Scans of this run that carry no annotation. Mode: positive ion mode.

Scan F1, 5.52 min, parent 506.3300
strong (>30%): 376.1771 377.1794 432.2393 433.2425 489.3055
medium (5-30%): 320.1094 321.1162 375.1714 488.9506
weak (<5%): 103.0390

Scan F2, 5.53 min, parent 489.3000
strong (>30%): 376.1772 377.1794
medium (5-30%): 319.1135 320.1136 321.1155 375.1726 433.2445
weak (<5%): 207.1518 387.6744 433.1529

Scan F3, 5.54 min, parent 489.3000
strong (>30%): 432.2947 433.2715
medium (5-30%): 376.2302 377.1804
weak (<5%): 431.2437

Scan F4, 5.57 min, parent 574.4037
strong (>30%): 520.5057 524.7921
medium (5-30%): 389.7967 411.8286 481.5227 556.4453 557.4613 559.4382 566.0828 570.0745

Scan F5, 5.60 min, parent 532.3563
strong (>30%): 375.1738 431.2361
medium (5-30%): 319.1108 487.2996

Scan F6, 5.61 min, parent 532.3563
strong (>30%): 487.2295
medium (5-30%): 431.1985
weak (<5%): 487.8769

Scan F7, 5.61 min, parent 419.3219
strong (>30%): 163.1173 191.0902 192.0963 209.1229
medium (5-30%): 162.1111 190.0841 373.3164
weak (<5%): 133.0845 134.0907 372.3104

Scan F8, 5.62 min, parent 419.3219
strong (>30%): 209.1071
medium (5-30%): 163.1380 191.0874 192.1044 208.2371 372.3195 373.3261 400.3473 401.3155

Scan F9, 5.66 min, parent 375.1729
strong (>30%): 263.0479 319.1106 375.1739

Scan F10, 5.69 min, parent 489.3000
strong (>30%): 376.1786 377.1796
medium (5-30%): 155.9987 178.0848 320.1140 321.1167 375.1694 432.2321 433.2419 449.5346

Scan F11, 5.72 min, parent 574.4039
strong (>30%): 520.5440 524.8537 556.4965
medium (5-30%): 352.1677 396.1403 411.7657 548.3228 557.5024 559.3061 566.0194

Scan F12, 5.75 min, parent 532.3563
strong (>30%): 375.1735 431.2360 487.2994
weak (<5%): 319.1099

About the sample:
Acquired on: LTQ Velos ETD
Method: lipidomics LC-MS/MS positive mode
Run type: pooled QC
Study: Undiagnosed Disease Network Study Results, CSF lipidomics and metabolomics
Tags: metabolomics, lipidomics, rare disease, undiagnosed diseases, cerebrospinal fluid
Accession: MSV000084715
